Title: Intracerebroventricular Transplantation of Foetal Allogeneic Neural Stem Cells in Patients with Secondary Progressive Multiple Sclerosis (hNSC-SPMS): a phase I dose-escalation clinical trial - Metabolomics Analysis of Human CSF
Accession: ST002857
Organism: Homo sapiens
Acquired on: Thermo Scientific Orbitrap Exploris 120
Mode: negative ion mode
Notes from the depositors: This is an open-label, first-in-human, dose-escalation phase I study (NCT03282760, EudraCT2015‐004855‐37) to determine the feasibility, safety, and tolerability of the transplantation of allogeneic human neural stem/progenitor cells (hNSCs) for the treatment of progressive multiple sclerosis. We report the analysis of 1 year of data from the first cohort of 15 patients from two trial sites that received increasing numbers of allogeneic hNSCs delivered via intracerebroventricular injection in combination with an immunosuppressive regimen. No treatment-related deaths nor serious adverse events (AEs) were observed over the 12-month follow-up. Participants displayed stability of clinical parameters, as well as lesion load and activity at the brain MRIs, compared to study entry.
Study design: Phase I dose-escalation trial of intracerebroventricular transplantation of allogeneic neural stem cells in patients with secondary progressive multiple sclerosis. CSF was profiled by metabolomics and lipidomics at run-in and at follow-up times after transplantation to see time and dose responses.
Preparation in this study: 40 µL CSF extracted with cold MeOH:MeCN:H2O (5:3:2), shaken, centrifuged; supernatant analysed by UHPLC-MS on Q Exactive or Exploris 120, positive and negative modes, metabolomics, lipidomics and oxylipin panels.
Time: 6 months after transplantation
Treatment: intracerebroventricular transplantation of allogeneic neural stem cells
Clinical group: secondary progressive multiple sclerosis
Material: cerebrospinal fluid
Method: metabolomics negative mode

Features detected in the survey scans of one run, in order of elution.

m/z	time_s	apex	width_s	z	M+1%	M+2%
307.200	129	1.1e5	1	-	-	-
169.123	129	1.3e6	2	-	-	-
371.244	129	1.1e6	1	-	-	-
313.202	129	2.0e5	2	-	-	-
467.232	129	4.3e5	3	-	-	-
277.033	130	7.4e5	1	-	-	-
461.116	130	7.3e5	9	-	-	-
367.161	130	4.3e5	5	-	-	-
301.006	130	3.0e5	2	-	-	-
457.210	130	1.5e5	3	-	-	-
66.010	130	1.4e5	2	-	-	-
412.171	130	1.2e5	5	-	-	-
136.863	130	6.9e5	2	-	-	-
169.834	130	5.1e5	9	-	-	-
207.139	130	5.0e5	2	-	-	-
169.017	130	2.8e5	2	-	-	-
818.591	130	2.8e5	2	1	50	-
463.113	130	2.5e5	3	-	-	-
216.854	130	2.1e5	1	-	-	-
745.138	130	2.0e5	4	-	-	-
338.956	130	1.9e5	2	-	-	-
311.223	130	1.7e5	2	-	-	-
343.267	130	1.6e5	6	-	-	-
687.149	130	1.5e5	2	-	-	-
743.139	130	3.1e5	3	-	-	-
417.268	130	2.4e5	6	-	-	-
171.103	130	2.3e5	4	-	-	-
528.071	130	2.0e5	2	-	-	-
101.024	130	2.0e5	6	-	-	-
253.075	131	9.5e5	1	-	-	-
562.997	131	8.5e5	1	-	-	-
411.170	131	5.9e5	9	-	-	-
429.180	131	5.0e5	4	-	-	-
527.021	131	4.9e5	1	-	-	-
225.111	131	3.8e5	1	-	-	-
520.394	131	3.3e5	5	-	-	-
745.118	131	3.0e5	4	1	70	44
744.139	131	2.5e5	3	-	-	-
311.117	131	2.5e5	4	-	-	-
871.690	131	2.3e5	4	-	-	-
171.832	131	1.8e5	4	-	-	-
87.009	131	1.4e5	3	-	-	-
344.175	131	1.3e5	5	-	-	-
869.675	131	1.2e5	4	-	-	-
449.043	131	1.4e6	2	1	30	26
446.170	131	1.0e6	6	1	20	-
239.127	131	1.0e6	1	-	-	-
444.245	131	7.8e5	1	-	-	-
377.004	131	6.7e5	1	-	-	-
565.396	131	4.8e5	1	-	-	-
443.196	131	4.0e5	7	-	-	-
598.099	131	3.6e5	3	-	-	-
587.339	131	3.5e5	2	-	-	-
405.304	131	3.4e5	7	-	-	-
429.047	131	2.8e5	2	-	-	-
685.152	131	2.7e5	4	-	-	-
462.116	131	2.4e5	4	-	-	-
241.217	131	2.1e5	6	-	-	-
686.152	131	2.0e5	2	-	-	-
435.278	131	2.0e5	5	-	-	-
479.118	131	1.8e5	1	-	-	-
611.329	131	1.4e5	4	-	-	-
589.337	131	1.3e5	6	-	-	-
507.121	131	1.3e5	3	-	-	-
667.141	131	1.3e5	2	-	-	-
151.006	131	1.1e5	2	-	-	-
452.072	131	1.3e6	1	1	28	-
435.082	131	1.2e6	2	-	-	-
375.060	131	8.6e5	1	-	-	-
168.020	131	6.0e5	2	-	-	-
383.175	131	4.8e5	9	-	-	-
379.050	131	3.8e5	1	-	-	-
317.055	131	3.8e5	1	-	-	-
316.057	131	2.8e5	2	-	-	-
357.247	131	2.3e5	5	-	-	-
134.047	131	1.8e5	4	-	-	-
305.031	131	1.8e5	3	-	-	-
391.125	131	1.4e5	2	-	-	-
405.267	131	1.4e5	2	-	-	-
347.029	131	1.4e6	1	-	-	-
335.003	131	1.3e6	1	-	-	-
136.892	131	9.4e5	6	-	-	-
337.000	131	7.3e5	1	-	-	-
357.068	131	4.7e5	1	-	-	-
282.995	131	4.0e5	1	-	-	-
255.197	131	3.6e5	2	-	-	-
391.091	131	3.1e5	2	-	-	-
505.052	131	2.3e5	2	-	-	-
369.301	131	2.2e5	4	-	-	-
521.083	131	2.1e5	4	-	-	-
361.278	131	2.1e5	6	-	-	-
503.069	131	2.0e5	2	-	-	-
393.105	131	1.7e5	1	-	-	-
158.911	131	1.4e5	2	-	-	-
509.064	132	1.1e6	1	1	27	-
409.136	132	2.6e5	2	-	-	-
171.832	132	2.4e5	3	-	-	-
487.017	132	1.9e5	2	-	-	-
341.197	132	1.3e5	4	-	-	-
431.338	132	6.4e5	3	1	28	-
